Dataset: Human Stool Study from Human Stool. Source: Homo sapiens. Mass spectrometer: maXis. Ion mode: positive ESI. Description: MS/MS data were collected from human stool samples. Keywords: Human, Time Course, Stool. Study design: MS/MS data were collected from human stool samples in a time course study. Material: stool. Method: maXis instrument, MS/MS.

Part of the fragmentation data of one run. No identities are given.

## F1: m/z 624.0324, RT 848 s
393.969 6%
455.986 3%
475.992 4%
477.988 5%
540.006 15%
558.017 4%
622.028 100%
624.034 3%

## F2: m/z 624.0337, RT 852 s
331.955 5%
393.973 7%
455.985 5%
475.994 3%
477.990 6%
540.006 14%
541.009 4%
558.017 5%
622.029 100%
624.035 5%

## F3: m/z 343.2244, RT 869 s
105.035 10%
135.121 10%
150.024 12%
188.144 10%
199.927 12%
234.894 13%
239.043 11%
279.876 10%
341.210 15%
343.221 100%

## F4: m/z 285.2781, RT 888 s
115.963 74%
135.116 59%
185.130 71%
192.871 71%
202.870 61%
210.881 100%
215.889 60%
220.866 59%
233.899 56%
283.206 75%

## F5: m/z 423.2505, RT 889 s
153.022 36%
158.994 100%
167.036 32%
170.998 53%
173.009 61%
174.991 58%
187.025 45%
189.006 87%
199.001 32%
199.023 63%

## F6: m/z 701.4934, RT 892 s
305.244 7%
327.228 79%
328.232 15%
351.249 10%
371.155 9%
371.230 9%
371.260 13%
373.231 100%
374.230 32%
375.252 11%

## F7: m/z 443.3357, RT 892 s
105.073 14%
121.064 13%
168.045 12%
168.984 13%
185.008 17%
190.999 13%
239.071 12%
295.081 13%
354.197 12%
443.332 100%

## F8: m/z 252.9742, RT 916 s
115.965 53%
117.961 100%
119.894 11%
127.966 9%
135.966 11%
153.019 9%
158.994 16%
190.875 12%
238.082 11%
239.105 10%

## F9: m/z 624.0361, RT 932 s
291.939 3%
393.971 6%
475.996 5%
477.991 6%
540.005 17%
558.013 7%
622.029 100%

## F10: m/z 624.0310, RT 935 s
331.953 4%
393.968 3%
455.987 4%
475.990 3%
477.988 5%
540.004 15%
558.014 5%
622.028 100%

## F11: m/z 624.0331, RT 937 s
393.971 4%
455.985 5%
477.989 7%
540.006 16%
558.013 6%
622.030 100%
622.113 3%

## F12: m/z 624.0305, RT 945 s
393.969 4%
455.988 3%
475.991 5%
477.991 7%
540.004 13%
558.014 4%
622.029 100%

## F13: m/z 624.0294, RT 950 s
393.969 3%
415.970 3%
475.990 3%
477.989 7%
540.005 14%
558.015 5%
622.029 100%
624.030 3%

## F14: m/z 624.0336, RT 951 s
331.952 4%
393.972 3%
415.970 4%
455.992 4%
475.993 4%
477.989 6%
540.006 17%
558.016 5%
622.029 100%
624.032 4%

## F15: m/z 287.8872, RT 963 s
113.963 33%
170.956 28%
172.863 38%
172.905 27%
174.903 42%
190.871 100%
208.884 71%
208.933 25%
225.897 34%
226.893 69%

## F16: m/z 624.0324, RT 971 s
393.970 5%
455.985 3%
475.992 4%
477.988 5%
540.007 14%
558.018 4%
622.029 100%

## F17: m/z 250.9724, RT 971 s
115.959 100%
116.961 10%
117.960 6%
133.970 46%
180.943 5%
185.927 6%
187.061 5%
196.944 5%
198.921 5%
208.841 5%

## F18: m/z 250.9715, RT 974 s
113.963 18%
113.983 6%
115.959 100%
116.959 10%
118.947 7%
133.971 37%
140.003 7%
152.944 8%
192.908 10%
227.962 6%

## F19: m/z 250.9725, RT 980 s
80.940 9%
97.992 12%
99.989 11%
114.969 14%
115.931 10%
115.959 100%
133.968 57%
174.900 12%
177.913 9%
203.937 10%

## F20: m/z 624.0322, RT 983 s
393.969 3%
455.987 3%
475.993 3%
477.988 6%
540.005 13%
558.013 5%
622.029 100%

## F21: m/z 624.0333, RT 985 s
393.972 3%
455.986 4%
475.993 4%
477.988 7%
540.005 14%
558.016 4%
622.029 100%
624.030 4%

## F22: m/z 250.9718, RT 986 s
67.947 11%
97.994 17%
113.963 31%
115.959 100%
116.974 9%
133.970 39%
180.919 10%
192.863 11%
203.935 18%
226.860 10%

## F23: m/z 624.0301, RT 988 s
393.970 4%
413.975 3%
455.989 4%
475.993 4%
477.989 7%
540.005 16%
558.017 5%
622.029 100%
624.034 3%

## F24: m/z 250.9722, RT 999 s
111.947 12%
113.962 16%
115.958 100%
128.887 11%
133.972 33%
149.908 17%
170.962 17%
204.937 13%
226.998 12%
229.087 12%

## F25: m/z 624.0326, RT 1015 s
393.968 4%
455.987 4%
475.994 5%
477.989 5%
540.006 13%
558.017 4%
622.029 100%
624.034 3%

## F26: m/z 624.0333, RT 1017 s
393.969 4%
413.978 3%
415.975 3%
455.986 3%
477.988 9%
540.005 19%
558.016 5%
622.029 100%

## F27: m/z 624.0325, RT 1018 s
393.970 3%
455.989 3%
475.993 4%
477.990 8%
540.006 13%
558.017 5%
622.030 100%
624.031 4%

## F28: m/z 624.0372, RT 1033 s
393.969 4%
455.986 3%
475.994 3%
477.990 6%
540.007 15%
541.006 3%
558.015 6%
622.029 100%

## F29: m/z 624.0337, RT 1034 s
393.971 4%
455.985 3%
475.994 4%
477.988 5%
540.006 14%
558.016 6%
622.029 100%
624.033 3%

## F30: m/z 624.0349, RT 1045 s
331.953 3%
393.969 5%
455.987 4%
475.991 4%
477.987 7%
540.006 16%
558.018 5%
622.030 100%

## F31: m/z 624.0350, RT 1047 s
393.971 6%
455.985 4%
477.990 8%
540.005 12%
558.018 5%
622.029 100%
624.033 3%

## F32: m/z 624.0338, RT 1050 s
393.968 4%
455.984 4%
477.988 8%
540.005 14%
541.001 3%
558.016 5%
622.029 100%

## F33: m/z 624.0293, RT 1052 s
455.985 4%
475.989 4%
477.988 5%
540.006 14%
558.015 4%
622.029 100%

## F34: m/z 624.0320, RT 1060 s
393.972 5%
455.987 5%
475.993 5%
477.989 8%
540.006 16%
558.016 6%
622.030 100%
624.031 3%

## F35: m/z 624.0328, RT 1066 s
455.986 4%
475.992 5%
477.989 5%
540.005 17%
558.018 3%
622.030 100%
624.031 4%

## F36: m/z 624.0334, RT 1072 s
331.954 3%
393.968 4%
415.972 3%
455.987 4%
475.994 5%
477.989 7%
540.006 16%
558.016 7%
622.029 100%

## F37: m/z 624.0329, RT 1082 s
393.970 4%
415.970 4%
477.987 7%
540.006 15%
558.018 6%
622.029 100%
624.033 3%

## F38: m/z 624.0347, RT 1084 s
331.954 4%
393.970 5%
455.984 6%
475.992 4%
477.988 7%
540.005 16%
558.016 6%
622.029 100%
624.035 4%

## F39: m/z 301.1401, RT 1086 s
123.042 32%
135.114 35%
143.975 39%
160.084 37%
163.108 34%
166.918 37%
168.068 34%
169.936 35%
211.161 35%
284.291 100%

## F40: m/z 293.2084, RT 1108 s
67.909 14%
113.058 14%
115.964 100%
117.960 55%
123.113 14%
133.972 19%
169.944 14%
203.096 15%
229.961 19%
248.966 15%

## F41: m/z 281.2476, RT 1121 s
95.084 10%
107.088 13%
109.101 13%
135.113 18%
139.110 16%
149.023 100%
150.023 14%
151.026 10%
153.130 10%
208.884 13%

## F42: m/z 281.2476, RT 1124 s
93.070 13%
109.100 15%
121.029 21%
149.022 100%
150.025 25%
169.095 14%
210.101 13%
221.136 15%
225.131 16%
279.216 11%

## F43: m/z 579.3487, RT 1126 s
138.054 8%
199.012 8%
289.890 9%
291.256 8%
299.176 8%
313.121 8%
327.229 19%
445.048 8%
576.420 10%
579.345 100%

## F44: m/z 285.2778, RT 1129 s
175.149 70%
177.125 88%
177.162 55%
192.869 60%
193.873 56%
201.124 56%
215.887 59%
222.873 61%
230.876 100%
243.166 54%

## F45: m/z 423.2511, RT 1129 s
155.037 52%
158.995 71%
170.992 60%
173.011 100%
174.991 87%
176.985 66%
184.986 58%
185.011 90%
189.004 78%
341.199 57%

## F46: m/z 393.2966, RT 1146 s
116.972 17%
141.017 14%
145.014 21%
149.024 100%
158.995 24%
167.036 20%
174.989 24%
189.006 29%
199.006 16%
331.174 15%

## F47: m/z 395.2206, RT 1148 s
145.014 40%
158.995 47%
160.989 57%
170.996 45%
173.011 79%
174.990 100%
185.009 40%
189.005 69%
209.083 42%
331.175 40%

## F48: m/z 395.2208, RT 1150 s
116.972 44%
131.001 36%
158.996 66%
170.993 56%
172.991 39%
173.010 75%
174.990 100%
176.984 46%
185.009 41%
189.006 54%

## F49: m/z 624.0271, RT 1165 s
393.971 3%
455.989 3%
475.992 5%
477.990 4%
540.003 17%
558.016 6%
622.029 100%

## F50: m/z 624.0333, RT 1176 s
331.951 4%
393.968 3%
413.977 4%
475.992 4%
477.991 8%
540.006 14%
558.015 5%
622.030 100%
624.033 4%

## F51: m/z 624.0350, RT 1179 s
393.970 4%
413.974 4%
475.996 5%
477.989 5%
540.006 12%
558.014 5%
622.029 100%

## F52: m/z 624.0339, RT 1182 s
393.970 3%
455.986 5%
475.994 5%
477.992 5%
540.006 15%
541.009 3%
558.021 6%
622.030 100%

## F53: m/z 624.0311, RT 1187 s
393.970 3%
475.993 3%
477.988 4%
540.006 13%
558.014 5%
622.029 100%
624.034 4%

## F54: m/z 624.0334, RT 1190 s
393.968 4%
413.978 4%
415.972 5%
455.985 4%
475.993 5%
477.990 8%
540.006 14%
558.017 6%
622.029 100%
624.028 3%

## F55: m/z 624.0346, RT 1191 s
393.969 4%
413.975 3%
455.989 3%
475.994 5%
477.988 6%
540.007 16%
558.011 5%
622.028 100%
624.032 3%
